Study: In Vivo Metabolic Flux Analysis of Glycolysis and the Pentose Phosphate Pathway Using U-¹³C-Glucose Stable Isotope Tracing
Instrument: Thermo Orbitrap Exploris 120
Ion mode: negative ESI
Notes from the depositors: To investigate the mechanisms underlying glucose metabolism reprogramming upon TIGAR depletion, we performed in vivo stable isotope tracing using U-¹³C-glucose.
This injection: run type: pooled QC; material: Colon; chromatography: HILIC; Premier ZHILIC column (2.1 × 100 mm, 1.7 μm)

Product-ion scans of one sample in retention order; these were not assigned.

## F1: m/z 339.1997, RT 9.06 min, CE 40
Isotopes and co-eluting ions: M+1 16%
m/z 339.200 (97)
m/z 203.797 (3)
m/z 203.087 (85)
m/z 202.079 (100)
m/z 201.071 (31)
m/z 201.045 (4)
m/z 199.851 (6)
m/z 183.012 (35)
m/z 176.180 (3)

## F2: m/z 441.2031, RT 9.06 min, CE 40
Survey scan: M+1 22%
m/z 441.203 (100)
m/z 384.134 (4)
m/z 294.150 (7)
m/z 278.118 (3)
m/z 254.155 (9)
m/z 203.087 (67)
m/z 202.079 (70)
m/z 201.072 (20)
m/z 101.061 (3)

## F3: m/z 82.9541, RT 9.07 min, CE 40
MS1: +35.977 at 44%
m/z 82.954 (100)
m/z 75.401 (2)
m/z 50.638 (1)

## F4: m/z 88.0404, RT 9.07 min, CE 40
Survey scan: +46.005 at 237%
m/z 88.040 (100)
m/z 60.181 (6)

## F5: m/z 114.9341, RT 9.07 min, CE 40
m/z 114.934 (100)
m/z 99.926 (3)
m/z 97.931 (22)
m/z 94.890 (1)
m/z 84.939 (1)

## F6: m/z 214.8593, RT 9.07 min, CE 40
m/z 214.860 (39)
m/z 203.087 (93)
m/z 202.079 (100)
m/z 201.072 (30)
m/z 197.857 (61)
m/z 186.912 (4)
m/z 170.924 (7)
m/z 116.929 (21)
m/z 114.934 (23)
m/z 61.989 (4)
m/z 58.964 (2)

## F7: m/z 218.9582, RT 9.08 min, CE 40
m/z 203.087 (94)
m/z 202.104 (4)
m/z 202.079 (100)
m/z 201.850 (47)
m/z 201.072 (31)
m/z 178.911 (4)
m/z 174.969 (7)
m/z 159.946 (12)
m/z 120.008 (3)
m/z 118.927 (11)
m/z 117.928 (4)
m/z 116.929 (15)
m/z 115.956 (8)
m/z 59.014 (6)

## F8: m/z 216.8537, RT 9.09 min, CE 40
m/z 216.854 (67)
m/z 203.087 (16)
m/z 202.079 (17)
m/z 201.072 (5)
m/z 199.851 (100)
m/z 174.993 (2)
m/z 116.929 (79)
m/z 99.926 (5)
m/z 59.014 (9)

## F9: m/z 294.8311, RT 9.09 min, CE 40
m/z 294.830 (15)
m/z 276.859 (4)
m/z 276.821 (77)
m/z 259.818 (19)
m/z 244.833 (4)
m/z 203.087 (100)
m/z 202.103 (3)
m/z 202.079 (98)
m/z 202.054 (4)
m/z 201.072 (29)
m/z 194.906 (9)
m/z 176.896 (9)
m/z 116.929 (28)
m/z 96.960 (6)

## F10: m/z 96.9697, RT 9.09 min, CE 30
m/z 96.970 (63)
m/z 78.967 (69)
m/z 78.959 (100)

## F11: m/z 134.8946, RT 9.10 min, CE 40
m/z 134.895 (100)
m/z 120.022 (1)
m/z 108.032 (2)
m/z 99.926 (5)
m/z 93.035 (1)
m/z 93.021 (2)
m/z 92.026 (1)
m/z 66.010 (5)

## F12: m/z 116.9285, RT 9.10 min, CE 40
m/z 116.928 (2)
m/z 100.926 (100)
m/z 90.010 (11)
m/z 66.010 (3)

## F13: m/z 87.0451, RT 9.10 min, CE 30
m/z 87.045 (100)
m/z 69.565 (22)
m/z 62.447 (23)
m/z 55.755 (28)

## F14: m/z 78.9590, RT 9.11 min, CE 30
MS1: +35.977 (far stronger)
m/z 78.959 (100)
m/z 61.143 (21)

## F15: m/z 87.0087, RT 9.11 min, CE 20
m/z 60.108 (100)
m/z 53.067 (75)
m/z 51.762 (88)

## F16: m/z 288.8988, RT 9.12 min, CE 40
m/z 288.898 (25)
m/z 270.890 (6)
m/z 246.889 (10)
m/z 244.909 (37)
m/z 229.886 (68)
m/z 226.896 (3)
m/z 203.087 (93)
m/z 202.103 (3)
m/z 202.079 (100)
m/z 201.072 (32)
m/z 131.835 (3)

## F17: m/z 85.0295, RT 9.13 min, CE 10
m/z 85.030 (100)
m/z 72.909 (8)

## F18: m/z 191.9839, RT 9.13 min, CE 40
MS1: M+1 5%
m/z 176.961 (12)
m/z 132.971 (22)
m/z 59.014 (100)

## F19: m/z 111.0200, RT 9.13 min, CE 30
m/z 111.020 (100)
m/z 71.456 (15)
m/z 62.284 (17)

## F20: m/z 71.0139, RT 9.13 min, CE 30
m/z 71.014 (100)

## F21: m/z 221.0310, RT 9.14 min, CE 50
m/z 203.087 (92)
m/z 202.079 (100)
m/z 202.054 (4)
m/z 201.072 (27)
m/z 178.984 (6)
m/z 156.921 (3)
m/z 129.937 (3)
m/z 59.014 (3)
m/z 51.982 (2)

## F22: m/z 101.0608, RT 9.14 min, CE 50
m/z 101.061 (100)
m/z 79.982 (10)

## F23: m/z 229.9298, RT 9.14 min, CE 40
m/z 219.081 (3)
m/z 203.087 (97)
m/z 202.079 (100)
m/z 202.058 (2)
m/z 201.071 (29)

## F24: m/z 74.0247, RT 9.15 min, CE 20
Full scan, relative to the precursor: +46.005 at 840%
m/z 74.025 (100)
m/z 57.373 (7)
m/z 52.305 (10)
m/z 50.024 (9)

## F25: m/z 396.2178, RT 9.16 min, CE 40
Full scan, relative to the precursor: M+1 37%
m/z 396.219 (90)
m/z 380.189 (8)
m/z 366.219 (3)
m/z 351.199 (7)
m/z 260.940 (3)
m/z 203.087 (90)
m/z 202.079 (100)
m/z 201.072 (22)
m/z 190.851 (3)
m/z 61.033 (2)

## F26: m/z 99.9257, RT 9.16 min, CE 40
m/z 99.926 (100)
m/z 74.180 (2)
m/z 57.294 (2)

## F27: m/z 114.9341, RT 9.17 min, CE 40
m/z 114.934 (100)
m/z 109.927 (1)
m/z 99.926 (2)
m/z 97.931 (21)
m/z 86.955 (1)
m/z 84.939 (1)

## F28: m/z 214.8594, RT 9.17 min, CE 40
m/z 214.859 (37)
m/z 203.938 (4)
m/z 203.087 (86)
m/z 202.079 (100)
m/z 202.057 (3)
m/z 201.071 (28)
m/z 197.857 (67)
m/z 170.924 (5)
m/z 116.928 (26)
m/z 114.934 (29)
m/z 61.989 (3)
m/z 52.039 (3)

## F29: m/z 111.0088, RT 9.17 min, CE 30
m/z 111.011 (100)
m/z 81.660 (60)
m/z 72.764 (63)
m/z 69.588 (63)
m/z 54.556 (60)
m/z 53.692 (56)

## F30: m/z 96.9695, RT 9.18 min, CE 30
m/z 96.970 (63)
m/z 79.009 (25)
m/z 78.966 (48)
m/z 78.959 (100)

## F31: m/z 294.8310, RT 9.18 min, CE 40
m/z 294.830 (22)
m/z 276.821 (78)
m/z 259.818 (22)
m/z 203.087 (99)
m/z 202.079 (100)
m/z 202.058 (3)
m/z 201.071 (36)
m/z 194.906 (8)
m/z 176.894 (16)
m/z 176.877 (3)
m/z 116.929 (32)
m/z 96.960 (11)

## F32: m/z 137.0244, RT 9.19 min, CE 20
m/z 137.024 (21)
m/z 93.046 (100)
m/z 87.936 (15)

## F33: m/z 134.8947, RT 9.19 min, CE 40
m/z 134.895 (100)
m/z 120.022 (1)
m/z 108.031 (2)
m/z 99.926 (4)
m/z 93.035 (2)
m/z 93.021 (2)
m/z 92.027 (1)
m/z 66.010 (5)

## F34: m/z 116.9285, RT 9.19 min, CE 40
m/z 100.926 (100)
m/z 99.926 (2)
m/z 90.010 (14)
m/z 76.063 (1)
m/z 66.010 (3)
m/z 56.913 (1)

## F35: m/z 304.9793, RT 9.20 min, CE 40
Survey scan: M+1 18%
m/z 304.979 (19)
m/z 218.943 (6)
m/z 203.087 (91)
m/z 202.079 (100)
m/z 201.072 (28)
m/z 200.932 (5)
m/z 178.911 (6)
m/z 177.904 (13)
m/z 162.916 (23)
m/z 100.934 (6)
m/z 85.030 (10)
m/z 52.042 (4)

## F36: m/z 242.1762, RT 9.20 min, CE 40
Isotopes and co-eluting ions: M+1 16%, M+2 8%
m/z 242.176 (44)
m/z 225.150 (19)
m/z 224.167 (5)
m/z 203.086 (100)
m/z 202.079 (100)
m/z 201.071 (31)
m/z 181.160 (12)

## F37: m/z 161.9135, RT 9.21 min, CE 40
m/z 161.914 (21)
m/z 120.032 (4)
m/z 119.086 (3)
m/z 117.929 (14)
m/z 115.921 (100)
m/z 93.020 (4)
m/z 66.010 (3)
m/z 52.902 (2)

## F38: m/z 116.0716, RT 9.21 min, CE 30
m/z 116.072 (15)
m/z 99.926 (100)

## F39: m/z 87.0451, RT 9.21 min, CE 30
m/z 87.045 (100)
m/z 79.059 (22)
m/z 68.022 (22)

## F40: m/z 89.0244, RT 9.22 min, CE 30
m/z 89.024 (100)
m/z 52.310 (2)

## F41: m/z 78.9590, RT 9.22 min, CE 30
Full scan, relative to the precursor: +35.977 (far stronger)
m/z 78.959 (100)
m/z 66.661 (30)

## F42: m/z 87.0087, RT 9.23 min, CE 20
m/z 87.045 (20)
m/z 87.003 (100)

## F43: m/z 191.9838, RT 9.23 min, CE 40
m/z 176.961 (11)
m/z 132.971 (16)
m/z 99.926 (9)
m/z 59.014 (100)

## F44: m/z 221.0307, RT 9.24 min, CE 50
m/z 211.030 (4)
m/z 203.087 (87)
m/z 202.079 (100)
m/z 201.071 (30)
m/z 178.985 (8)
m/z 177.803 (4)
m/z 156.921 (5)
m/z 136.860 (4)
m/z 61.935 (3)
m/z 59.014 (4)

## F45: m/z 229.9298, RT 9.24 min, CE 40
m/z 203.087 (86)
m/z 202.079 (100)
m/z 201.072 (25)
m/z 80.110 (4)
m/z 71.896 (4)

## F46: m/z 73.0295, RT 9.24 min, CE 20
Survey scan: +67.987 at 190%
m/z 69.487 (100)

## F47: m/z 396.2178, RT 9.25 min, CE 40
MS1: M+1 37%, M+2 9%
m/z 396.218 (100)
m/z 380.186 (5)
m/z 366.222 (6)
m/z 351.196 (4)
m/z 203.087 (69)
m/z 202.079 (81)
m/z 201.072 (17)
m/z 141.117 (3)
m/z 91.042 (3)

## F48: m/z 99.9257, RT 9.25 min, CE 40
m/z 99.926 (100)
m/z 52.537 (2)

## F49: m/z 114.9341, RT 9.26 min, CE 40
m/z 114.934 (100)
m/z 99.926 (2)
m/z 97.931 (22)
m/z 86.954 (1)
m/z 84.938 (2)
m/z 82.079 (1)

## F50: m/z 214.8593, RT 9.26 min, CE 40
m/z 214.859 (52)
m/z 203.087 (89)
m/z 202.079 (100)
m/z 202.056 (8)
m/z 201.071 (27)
m/z 197.857 (79)
m/z 116.929 (35)
m/z 114.934 (32)
m/z 59.014 (4)
m/z 58.074 (4)

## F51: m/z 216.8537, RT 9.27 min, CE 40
m/z 216.854 (67)
m/z 203.086 (10)
m/z 202.079 (13)
m/z 201.071 (5)
m/z 199.851 (100)
m/z 174.992 (2)
m/z 116.928 (79)
m/z 99.926 (4)
m/z 59.014 (9)

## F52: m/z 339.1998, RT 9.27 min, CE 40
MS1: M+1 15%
m/z 339.200 (100)
m/z 238.835 (4)
m/z 203.087 (75)
m/z 202.103 (3)
m/z 202.079 (74)
m/z 201.072 (24)
m/z 199.851 (5)
m/z 183.012 (39)
m/z 114.862 (3)
m/z 88.097 (3)

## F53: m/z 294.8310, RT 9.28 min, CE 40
m/z 294.830 (18)
m/z 276.820 (100)
m/z 259.817 (21)
m/z 244.829 (5)
m/z 221.153 (4)
m/z 203.087 (76)
m/z 202.079 (87)
m/z 201.071 (29)
m/z 194.905 (10)
m/z 176.895 (11)
m/z 116.928 (33)
m/z 96.960 (4)

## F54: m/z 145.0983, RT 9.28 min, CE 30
m/z 145.098 (100)
m/z 66.010 (47)

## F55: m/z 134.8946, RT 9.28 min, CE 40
m/z 134.895 (100)
m/z 120.021 (1)
m/z 108.031 (2)
m/z 99.926 (5)
m/z 93.034 (2)
m/z 93.021 (2)
m/z 92.027 (1)
m/z 66.010 (4)

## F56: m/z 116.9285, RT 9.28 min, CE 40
m/z 116.928 (2)
m/z 100.926 (100)
m/z 90.010 (14)
m/z 67.882 (1)
m/z 66.010 (3)

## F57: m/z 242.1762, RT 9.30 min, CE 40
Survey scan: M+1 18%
m/z 242.177 (48)
m/z 225.150 (21)
m/z 203.087 (83)
m/z 202.079 (100)
m/z 201.072 (35)
m/z 181.160 (12)

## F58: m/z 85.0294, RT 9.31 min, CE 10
m/z 85.029 (100)
m/z 57.993 (11)

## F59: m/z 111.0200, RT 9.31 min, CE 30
m/z 111.030 (17)
m/z 111.020 (100)
m/z 111.010 (30)
m/z 110.976 (22)

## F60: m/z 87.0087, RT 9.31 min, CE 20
m/z 79.365 (100)
